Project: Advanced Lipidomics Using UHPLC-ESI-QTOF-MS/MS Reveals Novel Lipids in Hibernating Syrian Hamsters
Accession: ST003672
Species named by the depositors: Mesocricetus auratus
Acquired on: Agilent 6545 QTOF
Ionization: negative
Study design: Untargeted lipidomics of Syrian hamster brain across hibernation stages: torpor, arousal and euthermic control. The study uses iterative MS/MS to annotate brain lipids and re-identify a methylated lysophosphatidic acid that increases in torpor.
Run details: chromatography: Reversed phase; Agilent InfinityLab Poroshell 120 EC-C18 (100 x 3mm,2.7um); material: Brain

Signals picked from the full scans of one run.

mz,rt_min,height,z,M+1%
753.523,3.97,1.9e3,-,-
391.261,3.97,1.8e3,-,-
368.242,3.97,1.5e3,-,-
509.432,3.97,1.2e3,-,-
349.273,3.97,1.2e3,-,-
487.262,3.97,1.1e3,-,-
835.526,3.97,1.0e3,-,-
395.264,3.97,8.2e2,-,-
983.020,3.97,7.8e2,-,-
917.530,3.97,7.4e2,1,56
405.260,3.97,7.1e2,-,-
555.267,3.97,6.0e2,-,-
423.295,3.97,5.9e2,-,-
689.557,3.99,2.5e3,1,57
479.373,3.99,2.2e3,1,31
613.375,3.99,1.4e3,-,-
421.298,3.99,1.2e3,-,-
844.498,3.99,1.2e3,1,62
393.267,3.99,9.3e2,-,-
735.610,3.99,7.8e2,-,-
569.266,3.99,6.8e2,-,-
737.483,3.99,5.6e2,1,65
735.266,3.99,5.6e2,-,-
541.369,3.99,5.5e2,-,-
573.368,3.99,5.4e2,-,-
475.342,4.01,3.0e3,1,27
610.577,4.01,2.1e3,-,-
590.354,4.01,2.0e3,1,48
846.513,4.01,1.4e3,-,-
693.279,4.01,8.4e2,-,-
563.336,4.01,5.7e2,-,-
848.525,4.01,5.2e2,-,-
828.502,4.03,1.3e3,-,-
451.339,4.03,1.3e3,-,-
589.402,4.03,1.0e3,-,-
527.394,4.03,8.8e2,-,-
199.170,4.03,5.2e2,-,-
373.295,4.05,2.8e3,1,28
407.281,4.05,1.5e3,-,-
359.295,4.05,6.5e2,-,-
933.533,4.05,5.8e2,1,73
786.495,4.05,5.5e2,-,-
848.563,4.06,8.4e2,-,-
983.003,4.07,9.6e2,-,-
847.516,4.08,7.2e2,-,-
407.272,4.09,1.9e3,-,-
717.569,4.09,1.7e3,1,42
473.285,4.09,1.7e3,-,-
491.356,4.09,1.4e3,1,33
715.572,4.09,1.3e3,1,57
729.589,4.09,1.3e3,1,50
545.369,4.09,1.0e3,-,-
637.291,4.09,7.4e2,-,-
555.288,4.09,7.3e2,-,-
619.566,4.09,6.5e2,-,-
417.277,4.09,5.9e2,-,-
340.286,4.09,5.5e2,-,-
369.301,4.10,1.4e3,-,-
517.298,4.10,5.7e2,-,-
102.965,4.10,5.7e2,-,-
132.923,4.10,4.9e2,-,-
412.343,4.12,2.1e3,-,-
509.347,4.12,1.9e3,1,28
413.342,4.12,9.6e2,-,-
508.340,4.14,2.1e3,-,-
844.498,4.15,1.6e3,-,-
359.296,4.15,1.0e3,-,-
519.282,4.15,6.9e2,-,-
101.060,4.15,5.2e2,-,-
667.587,4.18,1.3e3,-,-
668.591,4.18,9.3e2,-,-
355.285,4.18,5.7e2,-,-
461.329,4.18,5.3e2,-,-
495.367,4.20,3.1e3,1,35
423.309,4.20,2.2e3,-,-
415.310,4.20,1.3e3,-,-
534.357,4.20,3.4e3,1,41
403.304,4.20,3.3e3,-,-
425.305,4.20,1.9e3,1,37
616.359,4.20,7.1e2,-,-
80.917,4.20,6.1e2,-,-
385.310,4.20,4.9e2,-,-
550.351,4.21,9.4e2,-,-
559.383,4.22,8.4e2,-,-
143.991,4.22,6.5e2,-,-
455.278,4.22,5.2e2,-,-
499.366,4.22,5.2e2,-,-
521.371,4.22,5.1e2,-,-
826.489,4.23,9.0e2,1,60
684.424,4.23,6.4e2,-,-
465.356,4.23,5.7e2,-,-
655.424,4.23,5.6e2,-,-
415.319,4.25,2.5e3,1,31
355.321,4.25,1.9e3,1,35
501.342,4.25,1.1e3,1,44
503.358,4.25,7.3e2,-,-
468.282,4.26,2.2e3,-,-
453.296,4.26,5.4e2,-,-
381.336,4.28,1.1e3,-,-
340.285,4.28,7.2e2,-,-
411.287,4.28,5.8e2,-,-
461.361,4.28,4.9e2,-,-
515.358,4.29,3.5e3,1,41
469.305,4.29,2.8e3,1,31
547.384,4.29,6.7e2,-,-
851.582,4.29,5.1e2,-,-
419.264,4.30,3.3e3,1,39
675.458,4.30,1.3e3,1,42
559.300,4.30,8.8e2,-,-
345.015,4.30,6.6e2,-,-
691.455,4.30,6.5e2,-,-
932.581,4.30,5.5e2,-,-
523.340,4.30,5.2e2,-,-
487.263,4.30,4.9e2,-,-
642.575,4.32,3.5e3,-,-
402.307,4.32,2.9e3,-,-
297.152,4.32,2.7e3,-,-
830.518,4.32,2.1e3,1,55
265.147,4.32,1.8e3,-,-
422.313,4.32,1.7e3,-,-
763.608,4.32,1.6e3,-,-
812.508,4.32,1.5e3,1,50
785.496,4.32,1.4e3,-,-
802.495,4.32,1.4e3,-,-
801.492,4.32,1.3e3,-,-
593.019,4.32,1.2e3,-,-
479.371,4.32,1.0e3,-,-
309.173,4.32,1.0e3,-,-
123.969,4.32,8.7e2,-,-
774.526,4.32,8.5e2,-,-
794.498,4.32,8.4e2,-,-
811.502,4.32,8.3e2,-,-
96.960,4.32,7.8e2,-,-
856.531,4.32,7.7e2,-,-
858.544,4.32,7.6e2,-,-
457.226,4.32,7.1e2,-,-
852.509,4.32,6.8e2,-,-
836.510,4.32,6.5e2,1,78
124.966,4.32,6.5e2,-,-
183.005,4.32,6.2e2,-,-
478.291,4.32,6.2e2,-,-
829.506,4.32,5.9e2,-,-
529.272,4.32,5.3e2,-,-
848.521,4.32,5.0e2,-,-
437.274,4.34,2.8e3,1,26
450.305,4.34,1.8e3,-,-
786.502,4.34,1.4e3,1,53
477.289,4.34,1.1e3,-,-
469.027,4.34,1.1e3,-,-
854.519,4.34,1.1e3,1,71
491.337,4.34,8.9e2,-,-
715.609,4.34,6.4e2,-,-
823.504,4.34,6.2e2,-,-
729.472,4.34,6.2e2,-,-
767.486,4.34,6.1e2,-,-
799.513,4.34,5.4e2,-,-
933.533,4.34,5.4e2,-,-
558.302,4.34,5.2e2,-,-
637.430,4.34,4.9e2,-,-
743.478,4.34,4.9e2,-,-
319.231,4.36,3.5e3,-,-
779.505,4.36,1.4e3,1,59
613.387,4.36,9.9e2,-,-
840.532,4.36,8.6e2,1,60
551.010,4.36,6.6e2,-,-
771.504,4.36,6.1e2,-,-
842.516,4.36,5.9e2,-,-
804.506,4.36,5.8e2,-,-
758.533,4.36,5.7e2,-,-
783.479,4.36,5.4e2,-,-
282.956,4.36,5.2e2,-,-
733.467,4.36,5.1e2,-,-
293.177,4.37,2.3e3,1,20
529.351,4.37,2.1e3,1,37
513.352,4.37,1.2e3,-,-
528.352,4.37,1.2e3,-,-
408.284,4.37,1.0e3,-,-
810.494,4.37,9.6e2,-,-
689.481,4.37,7.6e2,-,-
723.503,4.37,7.2e2,-,-
702.477,4.37,7.1e2,-,-
705.481,4.37,6.8e2,-,-
703.483,4.37,6.7e2,-,-
766.474,4.37,6.4e2,-,-
676.493,4.37,5.7e2,-,-
735.476,4.37,5.2e2,-,-
762.493,4.37,5.1e2,-,-
820.512,4.37,5.0e2,-,-
996.009,4.39,2.5e3,-,-
635.415,4.39,1.3e3,-,-
590.478,4.39,1.3e3,-,-
575.394,4.39,1.1e3,-,-
715.455,4.39,1.1e3,1,47
383.316,4.39,1.1e3,-,-
638.390,4.39,9.5e2,-,-
815.523,4.39,9.0e2,-,-
650.500,4.39,7.3e2,-,-
838.522,4.39,7.0e2,1,84
382.334,4.39,7.0e2,-,-
653.471,4.39,6.6e2,-,-
